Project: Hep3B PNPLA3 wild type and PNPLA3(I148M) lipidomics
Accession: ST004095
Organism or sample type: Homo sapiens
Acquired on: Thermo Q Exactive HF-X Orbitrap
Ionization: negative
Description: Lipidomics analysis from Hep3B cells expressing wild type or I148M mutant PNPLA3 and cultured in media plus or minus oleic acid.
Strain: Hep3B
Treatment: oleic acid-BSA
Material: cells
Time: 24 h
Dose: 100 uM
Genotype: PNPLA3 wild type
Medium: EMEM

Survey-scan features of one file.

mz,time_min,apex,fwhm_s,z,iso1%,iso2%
773.5339,10.77,2.0e7,7,1,48,14
659.5133,10.77,3.0e6,5,1,42,10
248.9601,10.79,6.2e6,10,-,-,-
733.5026,10.79,8.0e5,7,1,44,-
365.3423,10.79,6.6e5,4,1,23,-
799.5496,10.80,1.4e7,7,1,52,15
782.6380,10.80,5.6e6,11,1,54,13
738.5085,10.80,1.5e6,8,1,43,12
747.6087,10.80,5.1e5,9,-,-,-
796.5150,10.80,5.0e5,9,-,-,-
761.5320,10.82,8.3e5,7,-,-,-
726.5083,10.82,6.7e5,7,1,51,-
560.2283,10.82,4.3e5,7,-,-,-
563.2277,10.83,6.3e5,7,1,30,-
797.5359,10.83,5.5e5,6,1,46,-
751.5329,10.85,1.3e7,14,-,-,-
744.5638,10.85,8.0e6,4,1,46,13
759.5187,10.85,1.1e6,7,1,51,-
698.5577,10.85,9.6e5,4,1,47,-
712.4925,10.85,7.4e5,7,1,43,13
762.5081,10.86,7.8e7,8,1,48,13
876.5761,10.86,6.8e6,11,1,55,17
830.4956,10.86,1.4e6,9,1,50,15
818.5174,10.86,7.4e5,12,1,55,19
753.5387,10.86,6.5e5,14,-,-,-
812.5508,10.88,1.9e6,6,1,50,-
1468.0366,10.88,6.6e5,7,1,110,53
797.6025,10.89,3.5e6,4,-,-,-
813.5976,10.89,1.5e6,4,1,50,-
1526.0230,10.89,4.8e5,4,1,90,49
750.5295,10.91,2.9e7,14,-,-,-
690.5078,10.91,9.1e5,12,1,43,-
752.5358,10.92,3.3e6,14,-,-,-
1494.0523,10.95,9.9e5,8,1,92,37
773.5815,10.97,5.0e6,10,1,44,13
1482.0733,10.98,4.3e5,11,1,99,-
856.5113,10.99,1.5e6,7,1,49,18
788.5237,11.01,1.0e8,8,1,50,14
1520.0684,11.01,2.2e6,8,1,107,53
885.5501,11.01,1.3e6,8,1,49,21
1578.0524,11.01,8.9e5,6,1,93,44
662.4765,11.01,7.3e5,7,1,46,-
909.5491,11.05,4.3e6,6,1,58,20
1546.0830,11.05,4.2e5,6,1,87,54
776.5452,11.10,1.5e8,17,1,46,12
826.5606,11.10,5.0e7,10,1,51,16
1508.0895,11.10,2.8e6,11,1,83,46
844.5322,11.10,2.2e6,18,1,53,16
1558.1054,11.10,1.6e6,10,1,92,67
1536.1114,11.10,8.9e5,14,-,-,-
894.5470,11.10,6.8e5,10,1,58,-
716.5227,11.11,4.4e6,19,1,40,12
1534.1050,11.11,1.8e6,13,-,-,-
782.8876,11.11,5.7e5,7,-,-,-
770.2791,11.11,5.4e5,6,-,-,-
776.4780,11.13,7.5e5,17,-,-,-
1535.1092,11.16,1.6e6,14,-,-,-
1584.1208,11.17,9.1e5,11,1,110,63
688.4923,11.18,9.6e6,11,1,43,-
837.5407,11.18,5.9e5,16,-,-,-
852.5760,11.21,2.5e7,11,1,51,16
787.5499,11.21,1.2e6,10,1,34,-
860.5453,11.21,6.9e5,8,-,-,-
734.4969,11.24,8.4e5,10,1,45,-
1610.1327,11.24,5.0e5,13,1,73,47
1593.0927,11.24,4.6e5,9,1,68,-
920.5653,11.24,4.3e5,11,1,67,-
802.5605,11.26,7.2e7,27,1,49,13
861.5497,11.26,2.1e7,6,1,50,16
834.5292,11.26,1.7e7,8,1,55,16
870.5482,11.26,1.1e6,22,1,52,15
1561.1218,11.26,7.0e5,18,1,44,-
840.5535,11.26,7.0e5,6,1,60,-
1470.0518,11.27,8.6e5,9,1,88,68
568.4943,11.29,1.7e6,7,1,37,-
806.4957,11.29,1.2e6,8,1,48,21
738.5083,11.30,9.6e7,8,1,46,12
636.4822,11.30,5.7e5,9,1,39,-
749.5813,11.31,4.7e6,11,1,44,-
1496.0680,11.31,1.7e6,10,1,89,51
1478.0217,11.31,8.4e5,5,1,73,64
1504.0378,11.34,1.5e6,6,1,76,40
878.5914,11.34,1.0e6,15,1,63,-
760.5137,11.36,1.2e7,12,1,44,13
721.5029,11.37,4.1e6,6,1,43,10
911.5656,11.37,3.8e6,12,1,53,-
1522.0837,11.37,1.9e6,10,1,90,48
899.5656,11.37,6.5e5,3,-,-,-
214.4507,11.37,5.8e5,10,-,-,-
764.1390,11.39,7.4e5,7,-,-,-
758.4005,11.39,5.1e5,9,-,-,-
893.2798,11.39,4.5e5,6,-,-,-
877.9198,11.39,4.4e5,4,-,-,-
764.5238,11.40,2.0e8,10,1,49,13
885.5501,11.40,1.8e8,5,1,52,17
832.5110,11.40,2.3e6,10,1,49,-
231.9312,11.40,2.2e6,8,-,-,-
1643.1091,11.40,1.3e6,5,1,83,43
953.5371,11.40,1.2e6,8,1,55,17
1772.1041,11.40,7.8e5,5,1,112,59
1530.0532,11.42,3.5e6,6,1,86,41
1651.0799,11.42,3.4e6,5,1,87,49
214.4470,11.42,5.4e5,15,-,-,-
1634.0747,11.42,5.4e5,4,1,81,58
894.4827,11.42,4.5e5,10,-,-,-
1513.0482,11.43,5.7e5,6,1,68,-
747.5187,11.46,4.7e7,10,1,43,12
1548.0987,11.46,4.9e5,9,1,110,61
913.5728,11.47,6.6e5,5,-,-,-
786.5292,11.49,9.3e6,11,1,45,15
790.5390,11.50,1.6e7,7,1,50,13
815.5068,11.50,5.3e5,6,1,31,-
828.5761,11.53,2.6e7,14,1,50,15
714.5082,11.53,2.1e7,11,1,46,-
896.5635,11.53,6.3e5,30,1,57,14
782.4955,11.55,5.3e5,11,-,-,-
761.5800,11.59,1.6e6,14,1,45,13
861.5496,11.61,1.8e6,7,1,46,17
810.5293,11.62,2.5e7,10,1,49,14
773.5340,11.62,1.9e7,7,1,48,13
740.5241,11.65,5.3e7,9,1,46,12
808.5113,11.66,1.4e6,9,1,45,-
746.5134,11.69,2.4e6,8,-,-,-
836.5445,11.71,7.0e6,9,1,50,16
726.5082,11.71,4.3e5,7,1,47,-
797.5360,11.75,1.9e6,7,1,51,12
772.5291,11.75,1.1e6,9,-,-,-
764.5451,11.77,4.6e6,10,1,47,12
752.5239,11.78,2.0e6,10,1,49,12
865.5916,11.78,1.3e6,13,-,-,-
873.5498,11.78,8.4e5,7,1,44,-
797.6046,11.81,3.9e7,13,1,48,13
737.5835,11.81,8.3e5,14,1,52,15
796.5985,11.82,2.5e6,13,-,-,-
866.5950,11.84,6.1e5,16,1,39,-
790.5618,11.85,1.8e7,14,1,49,12
878.5916,11.85,1.3e6,15,1,58,19
853.5794,11.87,1.8e6,16,-,-,-
1096.6998,11.87,9.5e5,8,1,58,23
582.5103,11.87,5.0e5,7,1,35,-
858.5494,11.87,5.0e5,15,1,55,-
709.5521,11.91,3.7e6,8,1,42,11
854.5914,11.95,6.7e6,19,1,52,15
741.5274,11.95,5.8e6,10,-,-,-
801.5653,11.97,5.7e6,9,-,-,-
775.5498,11.97,4.5e6,9,-,-,-
702.5082,11.98,2.6e6,10,1,44,13
764.5236,12.00,2.8e7,9,1,48,-
816.5765,12.00,7.5e6,22,1,50,14
832.5106,12.00,8.5e5,9,1,53,-
887.5656,12.01,1.2e7,6,1,54,16
911.5655,12.04,1.2e6,6,1,51,28
766.5387,12.07,2.4e7,10,1,48,13
728.5240,12.10,6.3e6,10,1,46,14
722.5135,12.11,1.3e6,8,1,46,14
840.5762,12.11,7.4e5,16,1,55,-
582.5103,12.16,3.8e7,7,1,39,9
536.5045,12.16,3.1e6,7,1,38,8
778.5388,12.16,3.1e6,9,1,42,14
599.5005,12.16,1.0e6,9,1,45,9
820.5113,12.16,5.0e5,7,1,48,18
650.4979,12.17,1.7e7,8,1,41,9
752.5239,12.17,1.3e7,8,1,48,13
572.4815,12.17,1.5e6,9,1,38,32
748.5295,12.18,2.1e6,10,1,53,-
774.5291,12.23,1.0e6,14,1,49,-
836.5442,12.26,1.5e6,11,1,51,25
899.5657,12.26,1.0e6,6,1,51,22
812.5451,12.27,7.3e6,11,1,49,14
761.5350,12.29,5.1e5,14,1,41,12
248.9602,12.30,3.3e6,15,1,5,-
813.5972,12.41,1.7e6,32,1,50,-
687.4971,12.41,1.1e6,11,1,41,10
793.6288,12.42,7.6e5,33,1,50,13
838.5973,12.43,4.9e5,10,1,60,-
676.5135,12.45,1.8e6,6,1,48,13
904.6071,12.45,1.6e6,6,1,58,-
843.5893,12.45,1.2e6,7,1,38,-
775.5976,12.47,2.2e7,7,1,48,13
878.5917,12.47,5.2e6,5,1,55,-
880.6066,12.47,4.9e6,7,1,51,16
608.5258,12.47,2.5e6,7,1,43,10
715.5748,12.47,1.3e6,7,1,45,-
842.5932,12.47,9.8e5,16,-,-,-
713.5126,12.47,8.4e5,11,-,-,-
1509.1577,12.47,5.5e5,4,1,92,-
801.6138,12.47,5.0e5,5,-,-,-
740.5240,12.48,3.7e6,8,1,44,13
846.5486,12.48,2.0e6,6,1,50,13
913.5806,12.48,1.9e6,6,1,58,16
778.5607,12.49,1.1e8,6,1,46,13
718.5397,12.49,2.6e6,7,1,45,12
1512.1211,12.49,1.2e6,5,1,90,47
778.1636,12.49,4.3e5,5,-,-,-
1535.1743,12.51,6.5e5,6,1,129,50
1538.1359,12.52,5.3e6,6,1,85,46
793.5567,12.52,1.7e6,16,-,-,-
887.5650,12.54,3.3e6,7,1,60,-
906.6226,12.54,1.4e6,9,1,55,-
1632.1397,12.54,6.5e5,8,1,89,57
804.5763,12.55,4.2e8,12,1,48,13
1564.1517,12.55,1.8e7,9,1,91,47
816.5534,12.55,6.5e6,8,1,56,-
872.5629,12.55,6.3e6,13,1,42,11
808.5869,12.55,1.8e6,13,-,-,-
794.5493,12.55,7.8e5,13,1,54,-
214.4445,12.55,7.7e5,16,-,-,-
798.9615,12.55,6.4e5,10,-,-,-
811.3108,12.55,4.9e5,10,-,-,-
918.5543,12.55,4.7e5,13,-,-,-
804.1585,12.57,1.5e6,12,3,175,-
201.1494,12.57,7.4e5,12,-,-,-
805.1636,12.57,6.8e5,12,3,179,-
797.9244,12.57,4.7e5,10,-,-,-
804.9939,12.58,1.5e6,9,2,84,-
804.6901,12.58,1.1e6,12,3,78,-
934.5356,12.58,8.4e5,11,1,54,-
805.9974,12.58,8.0e5,9,2,55,-
768.5456,12.58,7.8e5,9,-,-,-
201.1434,12.58,7.7e5,13,-,-,-
804.1825,12.58,6.7e5,7,1,65,-
745.5584,12.59,3.9e6,12,1,30,-
797.9711,12.59,1.2e6,10,-,-,-
811.2628,12.59,1.2e6,10,-,-,-
804.7390,12.59,6.8e5,6,-,-,-
804.3881,12.59,6.2e5,8,-,-,-
812.2797,12.59,5.9e5,10,-,-,-
804.4367,12.59,5.6e5,7,-,-,-
790.5397,12.62,3.8e7,7,1,50,15
804.5053,12.62,1.7e6,12,1,39,-
1550.1164,12.62,1.5e6,7,1,111,54
804.1356,12.62,8.0e5,9,-,-,-
821.5686,12.62,6.3e5,16,1,54,-
875.5683,12.62,5.1e5,8,-,-,-
1576.1309,12.64,8.2e5,9,1,102,37
1590.1672,12.65,7.9e6,11,1,102,50
690.5077,12.67,1.5e6,9,1,48,-
937.6102,12.68,4.7e5,6,-,-,-
1658.1546,12.70,4.9e5,9,-,-,-
770.5706,12.71,3.6e6,15,1,47,-
754.5401,12.71,6.0e5,19,-,-,-
830.5920,12.72,2.1e8,15,1,51,14
1616.1831,12.72,4.5e6,10,1,93,46
889.5813,12.72,1.6e6,7,1,54,18
960.5505,12.72,4.9e5,12,1,65,-
898.5794,12.74,3.7e6,15,1,51,-
838.5605,12.74,9.8e5,10,1,60,-
830.1586,12.75,6.1e5,12,3,226,-
831.6674,12.75,4.7e5,9,-,-,-
818.5706,12.77,2.8e6,8,1,45,18
801.6133,12.77,1.9e6,9,1,44,18
1476.0984,12.78,1.4e6,9,1,87,47
1505.1243,12.78,5.9e5,12,1,33,-
900.5849,12.78,5.9e5,16,-,-,-
584.5261,12.78,5.1e5,6,1,50,-
823.6616,12.78,5.1e5,16,-,-,-
837.6095,12.78,5.1e5,18,-,-,-
748.5282,12.78,4.5e5,8,-,-,-
716.5239,12.80,8.0e7,9,1,44,10
863.5656,12.80,8.1e6,7,1,49,13
1502.1158,12.80,3.2e6,11,1,89,43
881.6116,12.80,1.0e6,22,1,40,-
1434.0549,12.80,5.3e5,4,-,-,-
772.5770,12.80,5.2e5,9,-,-,-
784.5117,12.83,1.3e6,9,1,47,-
880.6069,12.84,1.7e6,22,-,-,-
1460.0708,12.85,1.3e6,7,1,76,33
1528.1309,12.87,3.8e6,10,1,78,43
1508.0678,12.88,4.5e5,6,1,78,-
901.5807,12.90,5.4e5,8,1,56,-
742.5397,12.91,2.6e8,9,1,46,12
1486.0841,12.91,5.2e6,6,1,91,44
810.5272,12.91,4.9e6,9,1,54,-
748.4702,12.91,9.5e5,7,-,-,-
736.6794,12.91,9.4e5,7,-,-,-
872.4975,12.91,8.9e5,8,1,31,-
737.6709,12.91,4.3e5,8,-,-,-
854.5917,12.93,6.6e6,16,1,57,-
742.9000,12.93,7.0e5,10,-,-,-
856.5273,12.93,4.9e5,7,-,-,-
762.5294,12.94,9.0e5,10,1,45,-
792.5544,12.97,2.3e7,7,1,55,15
1510.0840,12.97,2.8e6,6,1,101,53
1027.8656,12.98,4.3e6,9,1,71,27
1552.1316,13.00,1.6e6,10,1,90,54
896.4966,13.00,7.7e5,10,-,-,-
581.5262,13.00,6.9e5,21,1,42,-
1095.8521,13.00,5.6e5,12,1,79,-
749.5338,13.01,2.0e6,7,1,42,18
1526.1152,13.01,1.2e6,9,1,93,-
1560.0995,13.01,6.8e5,10,1,78,52
815.5635,13.01,5.6e5,25,-,-,-
880.5255,13.01,4.4e5,10,1,83,-
766.5395,13.03,3.1e8,9,1,48,13
1534.0842,13.03,7.7e6,6,1,97,52
1007.8983,13.03,1.3e6,9,1,72,20
766.9260,13.03,1.1e6,8,1,50,-
760.3958,13.03,8.6e5,7,-,-,-
772.7579,13.03,8.4e5,7,-,-,-
773.7738,13.03,4.2e5,8,-,-,-
834.5271,13.04,6.4e6,9,1,46,13
596.5257,13.04,9.5e5,8,1,40,-
1556.0748,13.04,8.4e5,7,1,92,59
802.5622,13.04,5.8e5,33,-,-,-
818.5641,13.06,1.0e6,7,1,65,-
889.5827,13.06,9.1e5,10,1,68,-
897.5014,13.06,5.1e5,9,-,-,-
766.4103,13.06,4.4e5,6,-,-,-
788.5448,13.07,1.2e7,13,1,49,14
725.6422,13.07,8.4e5,28,1,63,-
801.5651,13.07,5.6e5,8,-,-,-
915.5954,13.07,5.6e5,8,1,69,-
584.5255,13.08,6.3e5,6,1,41,-
860.5423,13.13,5.6e5,9,1,49,-
775.5498,13.16,6.3e6,10,1,50,14
777.6119,13.16,7.7e5,12,1,50,-
856.6071,13.17,3.3e6,50,1,53,14
814.5601,13.17,1.1e6,25,-,-,-
742.5400,13.27,3.3e7,9,1,47,12
810.5274,13.27,1.7e6,10,1,45,-
730.5400,13.27,1.7e6,10,1,39,13
797.6034,13.35,1.0e6,20,1,55,-
793.6295,13.35,7.4e5,18,1,59,17
889.5816,13.37,8.0e6,7,1,52,15
813.5976,13.39,1.7e6,19,1,50,11
774.5450,13.40,2.1e6,8,-,-,-
1277.8095,13.40,1.1e6,6,1,66,27
754.5396,13.42,1.6e6,8,1,44,-
1150.7476,13.45,4.8e5,8,1,69,29
780.5559,13.48,9.2e5,8,1,49,14
789.6137,13.49,6.3e5,16,1,49,16
792.5783,13.54,1.3e6,10,1,45,-
1124.7314,13.56,8.9e5,7,1,65,26
794.5704,13.62,2.2e6,11,1,46,15
756.5554,13.63,2.7e6,11,1,48,15
792.5558,13.65,3.5e6,6,1,49,-
730.5399,13.66,5.6e6,9,1,44,12
700.5290,13.66,8.5e5,9,1,43,11
768.5555,13.67,2.2e7,8,1,49,13
836.5425,13.67,1.3e6,8,1,55,-
1176.7625,13.67,7.9e5,7,1,71,27
882.6233,13.67,7.5e5,21,-,-,-
844.6077,13.69,2.1e6,19,1,52,16
818.5931,13.71,5.9e6,23,1,51,15
726.5453,13.71,5.0e5,11,1,42,13
883.6265,13.74,4.3e5,21,1,32,-
248.9602,13.76,5.2e6,52,1,5,1
1261.8149,13.81,7.1e5,6,1,69,28
750.5450,13.82,2.3e6,8,1,48,13
780.5555,13.87,2.4e6,8,1,50,17
888.6247,13.87,7.6e5,8,1,58,21
1150.7470,13.90,7.3e5,7,1,69,28
610.5418,13.91,6.2e6,6,1,40,9
678.5293,13.91,4.5e6,6,1,41,10
776.5605,13.91,5.0e5,6,1,49,-
564.5359,13.91,4.5e5,7,1,35,9
1235.7993,14.04,9.3e5,7,1,70,33
226.9782,14.05,4.7e5,23,1,5,-
790.5971,14.10,9.8e5,25,1,49,-
794.5712,14.11,6.1e6,8,1,51,15
844.5846,14.14,1.2e6,7,1,51,-
768.5555,14.17,1.4e7,8,1,48,-
891.5971,14.17,8.4e5,6,1,56,14
836.5426,14.19,8.5e5,8,1,51,-
829.6447,14.24,3.9e6,12,1,54,-
704.5449,14.24,1.3e6,6,1,47,11
636.5575,14.25,2.0e6,7,1,42,11
756.5551,14.28,8.9e5,8,1,51,14
831.6505,14.28,6.0e5,13,-,-,-
803.6289,14.32,6.4e6,18,1,49,15
820.5866,14.34,3.7e6,8,1,52,-
800.6269,14.35,6.0e5,8,1,59,19
806.5921,14.38,8.4e6,13,1,49,14
718.5395,14.38,1.8e6,8,1,43,12
838.5581,14.38,1.4e6,8,1,56,12
926.6105,14.38,1.2e6,18,1,54,22
798.6048,14.38,5.3e5,47,-,-,-
770.5707,14.40,3.1e7,8,1,47,15
858.6231,14.40,2.3e7,15,1,52,16
855.6598,14.40,9.8e6,13,1,52,16
923.6468,14.40,5.2e5,11,-,-,-
888.6239,14.43,6.2e5,7,1,55,19
1558.1775,14.44,5.1e5,11,1,104,56
1490.1159,14.47,6.9e5,5,1,100,46
852.6577,14.47,6.4e5,8,1,52,-
744.5554,14.49,7.6e7,7,1,47,12
832.6079,14.49,3.8e7,26,1,51,15
812.5426,14.49,3.5e6,8,1,47,13
816.5763,14.49,7.1e5,22,1,53,-
880.5302,14.49,4.9e5,8,1,38,-
1532.1625,14.50,8.3e5,8,1,94,42
874.5130,14.50,5.6e5,8,1,52,-
917.6138,14.50,5.1e5,7,1,58,-
609.5576,14.51,1.1e6,19,1,41,12
820.5866,14.53,6.0e6,8,1,54,14
1381.8569,14.53,1.2e6,7,1,74,34
901.5981,14.53,9.3e5,32,-,-,-
782.5712,14.53,7.1e5,10,1,47,-
842.5917,14.53,5.8e5,28,1,52,-
900.5950,14.59,1.8e6,30,-,-,-
